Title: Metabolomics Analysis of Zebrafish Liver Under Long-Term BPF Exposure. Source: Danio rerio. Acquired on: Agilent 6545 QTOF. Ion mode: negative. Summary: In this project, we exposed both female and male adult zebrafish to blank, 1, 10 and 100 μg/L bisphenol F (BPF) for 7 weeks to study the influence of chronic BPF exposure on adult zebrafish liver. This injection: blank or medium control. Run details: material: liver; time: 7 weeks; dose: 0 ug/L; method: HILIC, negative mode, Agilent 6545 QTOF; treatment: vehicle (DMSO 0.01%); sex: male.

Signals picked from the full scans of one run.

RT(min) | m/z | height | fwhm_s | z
1.02 | 641.6 | 8.7e2 | 5 | -
1.02 | 236.1 | 7.2e2 | 8 | -
1.02 | 221.2 | 6.6e2 | 8 | -
1.02 | 862.6 | 4.3e2 | 7 | -
1.02 | 861.5 | 3.6e2 | 4 | -
1.02 | 607.4 | 3.4e2 | 6 | -
1.04 | 283.3 | 1.9e6 | 7 | 1
1.04 | 403.3 | 7.5e4 | 5 | 1
1.04 | 762.5 | 3.4e4 | 5 | 1
1.04 | 374.2 | 3.4e4 | 7 | 1
1.04 | 357.3 | 3.4e4 | 6 | 1
1.04 | 329.3 | 3.2e4 | 6 | 1
1.04 | 687.6 | 2.6e4 | 5 | 1
1.04 | 393.3 | 2.3e4 | 5 | 1
1.04 | 281.2 | 1.4e4 | 9 | 1
1.04 | 715.6 | 1.1e4 | 5 | 1
1.04 | 790.5 | 1.1e4 | 5 | 1
1.04 | 723.6 | 4.8e3 | 7 | 1
1.04 | 336.3 | 3.9e3 | 7 | 1
1.04 | 311.3 | 3.6e3 | 6 | 1
1.04 | 788.5 | 3.6e3 | 5 | 1
1.04 | 365.2 | 3.4e3 | 9 | 1
1.04 | 613.5 | 3.1e3 | 5 | 1
1.04 | 418.3 | 2.9e3 | 6 | 1
1.04 | 401.3 | 2.4e3 | 6 | 1
1.04 | 786.5 | 2.3e3 | 5 | 1
1.04 | 269.2 | 2.2e3 | 6 | -
1.04 | 746.5 | 2.2e3 | 5 | 1
1.04 | 585.5 | 1.9e3 | 5 | -
1.04 | 736.5 | 1.8e3 | 6 | 1
1.04 | 297.2 | 1.7e3 | 7 | -
1.04 | 373.3 | 1.3e3 | 5 | -
1.04 | 301.2 | 1.1e3 | 8 | -
1.04 | 367.2 | 1.1e3 | 8 | -
1.04 | 816.6 | 1.1e3 | 7 | 1
1.04 | 738.5 | 9.3e2 | 6 | 1
1.04 | 444.4 | 8.4e2 | 7 | -
1.04 | 347.3 | 8.2e2 | 5 | -
1.04 | 431.3 | 7.0e2 | 6 | -
1.04 | 776.5 | 6.4e2 | 6 | -
1.04 | 417.3 | 5.6e2 | 4 | -
1.04 | 205.2 | 5.1e2 | 5 | -
1.04 | 239.1 | 3.9e2 | 21 | -
1.05 | 255.2 | 2.1e6 | 6 | 1
1.05 | 375.3 | 6.8e4 | 6 | 1
1.05 | 227.2 | 3.2e4 | 7 | 1
1.05 | 659.5 | 1.1e4 | 5 | 1
1.05 | 892.6 | 4.4e3 | 7 | 1
1.05 | 390.3 | 3.8e3 | 4 | 1
1.05 | 890.6 | 2.7e3 | 8 | 1
1.05 | 894.6 | 2.2e3 | 6 | 1
1.05 | 852.6 | 1.9e3 | 8 | 1
1.05 | 371.3 | 1.6e3 | 6 | 1
1.05 | 241.2 | 1.2e3 | 8 | -
1.05 | 436.2 | 1.0e3 | 9 | 1
1.05 | 938.6 | 8.9e2 | 8 | 1
1.05 | 299.2 | 7.3e2 | 7 | -
1.05 | 912.6 | 6.7e2 | 11 | -
1.05 | 91.0 | 5.5e2 | 9 | -
1.05 | 920.6 | 4.6e2 | 6 | -
1.05 | 183.0 | 4.3e2 | 22 | -
1.05 | 501.3 | 3.6e2 | 10 | -
1.05 | 876.6 | 3.3e2 | 5 | -
1.05 | 271.2 | 2.8e2 | 6 | -
1.07 | 866.6 | 5.1e4 | 7 | 1
1.07 | 820.6 | 8.5e3 | 8 | 1
1.07 | 818.6 | 5.6e3 | 8 | 1
1.07 | 840.5 | 5.4e3 | 9 | 1
1.07 | 695.6 | 4.8e3 | 9 | 1
1.07 | 199.2 | 3.7e3 | 7 | 1
1.07 | 850.6 | 2.7e3 | 8 | 1
1.07 | 373.3 | 1.3e3 | 7 | -
1.07 | 844.6 | 1.0e3 | 10 | 1
1.07 | 880.6 | 1.0e3 | 6 | 1
1.07 | 864.5 | 8.4e2 | 9 | -
1.07 | 299.3 | 7.9e2 | 7 | -
1.07 | 846.6 | 7.6e2 | 8 | 1
1.07 | 347.2 | 6.5e2 | 7 | -
1.07 | 848.6 | 6.0e2 | 7 | 1
1.07 | 960.6 | 5.5e2 | 6 | -
1.09 | 114.9 | 1.5e3 | 12 | -
1.09 | 741.6 | 8.7e2 | 9 | -
1.09 | 804.6 | 8.7e2 | 9 | 1
1.09 | 802.6 | 4.6e2 | 9 | -
1.09 | 882.6 | 4.3e2 | 7 | -
1.10 | 667.5 | 2.4e3 | 9 | 1
1.10 | 713.6 | 2.2e3 | 9 | 1
1.10 | 685.5 | 1.6e3 | 7 | 1
1.10 | 712.6 | 5.5e2 | 8 | -
1.10 | 666.5 | 5.2e2 | 8 | -
1.12 | 171.1 | 2.1e3 | 7 | -
1.12 | 165.0 | 3.7e2 | 10 | -
1.14 | 157.1 | 6.3e3 | 6 | 1
1.14 | 245.0 | 6.5e2 | 8 | -
1.14 | 125.9 | 5.7e2 | 15 | -
1.14 | 364.2 | 4.4e2 | 4 | -
1.14 | 101.0 | 3.5e2 | 30 | -
1.15 | 381.2 | 3.4e2 | 12 | -
1.19 | 531.3 | 2.1e5 | 6 | 1
1.19 | 763.6 | 2.1e3 | 7 | 1
1.19 | 143.1 | 1.7e3 | 5 | -
1.19 | 529.3 | 1.0e3 | 8 | 1
1.19 | 155.1 | 4.7e2 | 5 | -
1.19 | 238.1 | 4.3e2 | 12 | -
1.20 | 498.3 | 3.2e3 | 6 | 1
1.20 | 113.0 | 2.8e3 | 7 | -
1.20 | 69.0 | 5.0e2 | 4 | -
1.24 | 214.0 | 7.5e2 | 6 | -
1.24 | 517.3 | 4.4e2 | 5 | -
1.24 | 136.0 | 3.5e2 | 8 | -
1.25 | 582.3 | 2.6e3 | 5 | -
1.25 | 584.4 | 1.7e3 | 4 | -
1.25 | 628.3 | 1.7e3 | 5 | -
1.25 | 480.3 | 1.6e3 | 4 | -
1.25 | 524.3 | 1.3e3 | 4 | -
1.25 | 129.1 | 6.7e2 | 4 | -
1.25 | 619.3 | 6.5e2 | 4 | -
1.25 | 352.3 | 6.4e2 | 37 | -
1.27 | 556.3 | 3.8e4 | 4 | 1
1.27 | 103.0 | 4.2e3 | 5 | -
1.27 | 734.4 | 2.5e3 | 5 | 1
1.27 | 452.3 | 2.4e3 | 4 | -
1.27 | 540.3 | 2.3e3 | 4 | -
1.27 | 547.3 | 1.7e3 | 5 | -
1.27 | 237.1 | 1.3e3 | 13 | -
1.27 | 115.1 | 1.2e3 | 12 | -
1.29 | 242.1 | 2.7e4 | 4 | 1
1.29 | 91.0 | 1.1e4 | 44 | 1
1.29 | 75.0 | 7.2e2 | 43 | -
1.29 | 171.0 | 7.1e2 | 6 | -
1.32 | 89.0 | 1.4e3 | 8 | -
1.32 | 215.1 | 5.5e2 | 14 | -
1.32 | 229.1 | 5.0e2 | 11 | -
1.34 | 84.0 | 2.3e3 | 19 | -
1.34 | 169.1 | 1.1e3 | 12 | -
1.34 | 339.2 | 9.7e2 | 22 | -
1.34 | 184.1 | 5.7e2 | 9 | -
1.34 | 513.2 | 3.9e2 | 20 | -
1.34 | 128.0 | 3.0e2 | 9 | -
1.35 | 97.0 | 7.3e2 | 48 | -
1.35 | 232.9 | 7.2e2 | 14 | -
1.35 | 140.1 | 5.7e2 | 11 | -
1.37 | 95.0 | 1.6e4 | 70 | -
1.37 | 173.0 | 5.4e3 | 13 | 1
1.37 | 208.9 | 1.0e3 | 19 | -
1.37 | 154.9 | 9.0e2 | 16 | -
1.37 | 343.1 | 7.0e2 | 10 | -
1.39 | 77.0 | 9.4e2 | 68 | -
1.39 | 105.9 | 3.5e2 | 36 | -
1.43 | 705.3 | 2.4e3 | 14 | 1
1.43 | 485.1 | 6.5e2 | 24 | -
1.48 | 560.9 | 5.7e2 | 26 | -
1.48 | 210.9 | 3.6e2 | 18 | -
1.48 | 109.0 | 3.4e2 | 11 | -
1.53 | 336.9 | 1.0e3 | 27 | -
1.62 | 256.2 | 4.2e2 | 11 | -
1.63 | 171.0 | 4.3e2 | 16 | -
1.65 | 337.9 | 4.1e3 | 52 | -
1.65 | 339.9 | 1.5e3 | 59 | -
1.65 | 136.0 | 7.3e2 | 7 | -
1.67 | 311.2 | 2.1e3 | 30 | 1
1.67 | 115.1 | 5.8e2 | 26 | -
1.68 | 297.2 | 9.4e2 | 23 | -
1.68 | 213.1 | 6.6e2 | 7 | -
1.70 | 199.0 | 7.9e2 | 14 | -
1.70 | 866.5 | 4.7e2 | 11 | -
1.70 | 203.9 | 3.5e2 | 10 | -
1.72 | 101.0 | 8.5e2 | 12 | -
1.73 | 166.1 | 9.9e3 | 13 | 1
1.73 | 183.0 | 1.0e3 | 16 | -
1.73 | 293.2 | 7.5e2 | 18 | -
1.73 | 256.1 | 4.9e2 | 12 | -
1.73 | 326.2 | 4.2e2 | 30 | -
1.75 | 339.2 | 8.5e2 | 11 | -
1.75 | 136.0 | 7.3e2 | 7 | -
1.75 | 238.1 | 7.2e2 | 12 | -
1.75 | 265.1 | 4.2e2 | 29 | -
1.77 | 116.9 | 2.3e3 | 14 | -
1.77 | 258.9 | 1.3e3 | 13 | -
1.77 | 742.4 | 5.1e2 | 8 | -
1.77 | 239.1 | 4.6e2 | 18 | -
1.77 | 150.0 | 4.1e2 | 21 | -
1.77 | 381.2 | 3.5e2 | 8 | -
1.77 | 966.0 | 3.3e2 | 16 | -
1.78 | 531.3 | 2.2e4 | 8 | 1
1.78 | 498.3 | 4.9e2 | 5 | -
1.80 | 249.0 | 1.1e5 | 19 | 1
1.80 | 114.9 | 4.1e3 | 13 | -
1.80 | 113.0 | 1.7e3 | 14 | -
1.80 | 325.2 | 1.2e3 | 4 | -
1.80 | 416.0 | 8.2e2 | 4 | -
1.80 | 198.0 | 5.1e2 | 4 | -
1.80 | 168.1 | 4.7e2 | 11 | -
1.80 | 205.9 | 4.3e2 | 11 | -
1.82 | 242.0 | 3.0e4 | 5 | 1
1.82 | 101.0 | 7.1e2 | 15 | -
1.83 | 556.3 | 1.9e4 | 4 | -
1.83 | 547.3 | 7.3e3 | 3 | 1
1.83 | 237.1 | 3.5e3 | 5 | -
1.83 | 87.0 | 6.2e2 | 5 | -
1.83 | 517.3 | 4.1e2 | 4 | -
1.85 | 514.3 | 1.8e4 | 4 | 1
1.85 | 734.4 | 4.6e3 | 4 | 1
1.85 | 101.1 | 2.2e3 | 4 | -
1.85 | 115.1 | 9.5e2 | 40 | -
1.85 | 157.1 | 5.2e2 | 4 | -
1.87 | 91.0 | 1.0e4 | 126 | -
1.87 | 256.2 | 3.4e2 | 10 | -
1.88 | 121.0 | 1.2e3 | 6 | -
1.88 | 578.3 | 1.0e3 | 5 | -
1.88 | 93.0 | 3.2e2 | 13 | -
1.90 | 113.0 | 4.3e2 | 4 | -
1.92 | 339.2 | 4.3e2 | 9 | -
1.93 | 157.1 | 5.1e2 | 12 | -
1.93 | 210.9 | 3.1e2 | 5 | -
1.95 | 134.0 | 2.9e3 | 7 | -
1.97 | 256.2 | 4.7e2 | 11 | -
1.98 | 485.1 | 5.0e2 | 41 | -
1.98 | 280.1 | 4.7e2 | 7 | -
1.98 | 81.0 | 4.4e2 | 8 | -
2.00 | 499.2 | 4.0e2 | 39 | -
2.02 | 137.0 | 3.5e2 | 5 | -
2.03 | 238.1 | 4.0e2 | 14 | -
2.03 | 85.0 | 2.9e2 | 12 | -
2.05 | 106.0 | 3.9e2 | 40 | -
2.05 | 408.0 | 3.8e2 | 9 | -
2.10 | 145.0 | 1.2e3 | 8 | -
2.11 | 234.1 | 1.5e3 | 11 | -
2.13 | 256.2 | 3.8e2 | 10 | -
2.13 | 185.0 | 3.5e2 | 16 | -
2.15 | 87.0 | 7.0e2 | 16 | -
2.15 | 339.2 | 4.6e2 | 23 | -
2.16 | 311.2 | 9.9e2 | 35 | -
2.18 | 111.0 | 1.4e3 | 9 | -
2.18 | 208.9 | 7.0e2 | 41 | -
2.18 | 106.0 | 3.1e2 | 8 | -
2.20 | 173.0 | 3.4e3 | 42 | -
2.20 | 83.0 | 1.1e3 | 12 | -
2.20 | 143.1 | 5.1e2 | 33 | -
2.20 | 85.0 | 4.0e2 | 11 | -
2.20 | 175.0 | 3.4e2 | 11 | -
2.21 | 85.0 | 4.5e2 | 23 | -
2.21 | 284.3 | 3.6e2 | 62 | -
2.23 | 256.2 | 3.8e2 | 13 | -
2.25 | 232.9 | 6.1e2 | 42 | -
2.25 | 175.0 | 4.7e2 | 9 | -
2.25 | 174.0 | 4.0e2 | 40 | -
2.26 | 155.0 | 6.9e2 | 44 | -
2.26 | 210.9 | 3.5e2 | 31 | -
2.28 | 411.1 | 3.2e2 | 40 | -
2.30 | 256.2 | 3.8e2 | 10 | -
2.31 | 106.0 | 4.4e2 | 12 | -
2.31 | 474.8 | 4.0e2 | 34 | -
2.38 | 100.0 | 4.8e2 | 8 | -
2.38 | 221.1 | 3.4e2 | 11 | -
2.40 | 103.0 | 4.2e2 | 12 | -
2.40 | 335.9 | 3.7e2 | 41 | -
2.41 | 414.9 | 3.8e2 | 39 | -
2.43 | 157.1 | 5.6e2 | 10 | -
2.43 | 106.0 | 3.2e2 | 10 | -
2.46 | 173.0 | 3.0e2 | 14 | -
2.48 | 87.0 | 5.6e2 | 52 | -
2.48 | 175.0 | 3.1e2 | 7 | -
2.50 | 396.9 | 3.5e2 | 34 | -
2.53 | 336.9 | 1.5e3 | 44 | -
2.55 | 97.0 | 6.4e2 | 73 | -
2.55 | 256.2 | 4.3e2 | 12 | -
2.58 | 101.1 | 3.9e2 | 13 | -
2.63 | 272.9 | 5.3e2 | 215 | -
2.63 | 143.1 | 4.6e2 | 17 | -
2.63 | 313.9 | 3.5e2 | 12 | -
2.63 | 93.0 | 3.1e2 | 14 | -
2.65 | 339.9 | 5.1e2 | 8 | -
2.66 | 147.0 | 6.9e2 | 8 | -
2.66 | 273.1 | 6.8e2 | 10 | -
2.68 | 236.0 | 2.0e3 | 16 | -
2.71 | 101.0 | 3.6e2 | 26 | -
2.73 | 256.2 | 4.4e2 | 17 | -
2.76 | 157.1 | 5.1e2 | 44 | -
2.78 | 143.1 | 5.3e2 | 10 | -
2.83 | 183.0 | 3.5e2 | 43 | -
2.83 | 357.1 | 2.8e2 | 7 | -
2.84 | 143.1 | 5.1e2 | 7 | -
2.86 | 115.1 | 6.5e2 | 26 | -
2.86 | 134.0 | 3.2e2 | 8 | -
2.88 | 221.0 | 3.3e3 | 15 | 1
2.89 | 395.0 | 8.7e2 | 17 | -
2.89 | 149.0 | 4.9e2 | 16 | -
2.91 | 115.1 | 6.8e2 | 6 | -
2.93 | 117.0 | 2.3e3 | 16 | -
2.93 | 150.0 | 3.1e2 | 31 | -
2.94 | 91.0 | 9.6e2 | 11 | -
2.94 | 340.0 | 8.2e2 | 14 | -
2.94 | 263.0 | 8.0e2 | 13 | -
2.96 | 71.0 | 3.0e2 | 7 | -
2.98 | 166.0 | 1.1e4 | 14 | 1
2.98 | 256.2 | 3.4e2 | 8 | -
3.01 | 101.1 | 3.8e2 | 24 | -
3.03 | 115.1 | 6.1e2 | 6 | -
3.06 | 143.1 | 5.0e2 | 11 | -
3.13 | 293.2 | 5.0e2 | 40 | -
3.13 | 195.9 | 2.9e2 | 13 | -
3.14 | 311.2 | 8.1e2 | 9 | -
3.14 | 115.1 | 7.3e2 | 52 | -
3.14 | 335.9 | 3.7e2 | 63 | -
3.14 | 256.2 | 3.7e2 | 9 | -
3.14 | 238.1 | 2.9e2 | 29 | -
3.18 | 210.0 | 3.8e2 | 14 | -
3.19 | 196.0 | 7.1e2 | 13 | -
3.19 | 87.0 | 4.5e2 | 11 | -
3.23 | 237.1 | 8.4e2 | 110 | -
3.26 | 196.0 | 6.1e2 | 8 | -
3.26 | 75.0 | 5.9e2 | 121 | -
3.26 | 297.2 | 4.7e2 | 108 | -
3.28 | 97.0 | 5.2e2 | 8 | -
3.28 | 157.1 | 5.1e2 | 16 | -
3.28 | 485.1 | 4.2e2 | 71 | -
3.28 | 173.0 | 3.2e2 | 33 | -
3.28 | 125.9 | 2.9e2 | 8 | -
3.29 | 101.0 | 3.3e2 | 18 | -
3.31 | 293.2 | 5.5e2 | 15 | -
3.32 | 256.2 | 3.2e2 | 19 | -
3.34 | 89.0 | 2.2e3 | 20 | -
3.34 | 339.2 | 3.2e2 | 25 | -
3.34 | 966.0 | 2.9e2 | 9 | -
3.36 | 396.9 | 3.6e2 | 20 | -
3.37 | 218.1 | 9.0e2 | 20 | -
3.37 | 97.0 | 5.2e2 | 8 | -
3.39 | 175.0 | 3.4e2 | 11 | -
3.41 | 311.2 | 7.7e2 | 60 | -
3.41 | 123.9 | 4.7e2 | 139 | -
3.41 | 135.0 | 4.1e2 | 8 | -
3.41 | 392.1 | 3.1e2 | 10 | -
3.42 | 87.0 | 5.6e2 | 23 | -
3.42 | 143.1 | 5.3e2 | 16 | -
3.42 | 210.9 | 3.4e2 | 43 | -
3.46 | 157.1 | 4.8e2 | 7 | -
3.49 | 177.0 | 6.1e2 | 21 | -
3.49 | 97.0 | 5.9e2 | 15 | -
3.52 | 145.0 | 4.9e2 | 19 | -
3.52 | 105.9 | 3.2e2 | 15 | -
3.54 | 157.1 | 5.2e2 | 20 | -
3.54 | 101.0 | 3.6e2 | 20 | -
3.61 | 143.1 | 4.5e2 | 7 | -
3.61 | 499.2 | 3.1e2 | 55 | -
3.66 | 89.0 | 5.6e2 | 80 | -
3.67 | 293.1 | 4.5e2 | 12 | -
3.67 | 474.8 | 4.4e2 | 55 | -
3.67 | 136.0 | 3.3e2 | 6 | -
3.71 | 411.1 | 3.2e2 | 55 | -
3.72 | 152.0 | 4.3e3 | 23 | -
3.72 | 166.1 | 3.2e3 | 168 | -
3.74 | 101.1 | 3.1e2 | 15 | -
3.76 | 336.9 | 1.5e3 | 72 | -
3.79 | 396.9 | 4.3e2 | 30 | -
3.81 | 293.1 | 5.5e2 | 9 | -
3.81 | 87.0 | 4.0e2 | 27 | -
3.82 | 195.9 | 3.0e2 | 15 | -
3.86 | 338.0 | 3.0e2 | 7 | -
3.87 | 97.0 | 6.9e2 | 32 | -
3.89 | 414.9 | 4.7e2 | 58 | -
3.89 | 164.1 | 4.3e2 | 13 | -
3.89 | 167.1 | 2.9e2 | 6 | -
3.91 | 136.0 | 3.6e2 | 8 | -
3.95 | 101.1 | 3.0e2 | 12 | -
3.97 | 157.1 | 4.4e2 | 28 | -
3.99 | 293.2 | 6.9e2 | 20 | -
4.00 | 143.1 | 4.3e2 | 7 | -
4.05 | 178.1 | 2.0e3 | 9 | -
4.05 | 116.1 | 9.5e2 | 10 | -
4.07 | 169.1 | 1.6e3 | 22 | -
4.07 | 162.1 | 3.5e2 | 7 | -
4.09 | 140.1 | 3.2e2 | 27 | -
4.09 | 118.1 | 3.2e2 | 11 | -
4.12 | 130.1 | 1.5e3 | 10 | -
4.12 | 353.2 | 1.2e3 | 10 | -
4.14 | 353.7 | 6.0e2 | 7 | -
4.14 | 440.1 | 5.9e2 | 7 | -
4.15 | 267.1 | 1.5e3 | 11 | -
4.15 | 135.0 | 9.9e2 | 11 | -
4.15 | 707.3 | 8.5e2 | 8 | -
4.15 | 304.1 | 4.3e2 | 10 | -
4.15 | 143.1 | 3.0e2 | 9 | -
4.27 | 89.0 | 2.7e2 | 7 | -
4.29 | 173.0 | 3.5e2 | 46 | -
4.30 | 336.9 | 1.2e3 | 47 | -
4.32 | 207.1 | 9.7e2 | 7 | -
4.32 | 411.1 | 3.4e2 | 19 | -
4.32 | 136.0 | 3.0e2 | 18 | -
4.35 | 229.1 | 3.6e2 | 43 | -
4.37 | 97.0 | 4.2e2 | 14 | -
4.40 | 396.9 | 3.7e2 | 17 | -
4.40 | 474.8 | 3.7e2 | 16 | -
4.40 | 157.1 | 3.0e2 | 11 | -
4.42 | 126.0 | 2.8e2 | 14 | -
4.45 | 414.9 | 4.3e2 | 20 | -
4.47 | 256.1 | 4.9e2 | 35 | -
4.50 | 206.1 | 4.9e2 | 13 | -
4.52 | 343.1 | 9.2e2 | 9 | -
4.52 | 141.0 | 3.6e2 | 28 | -
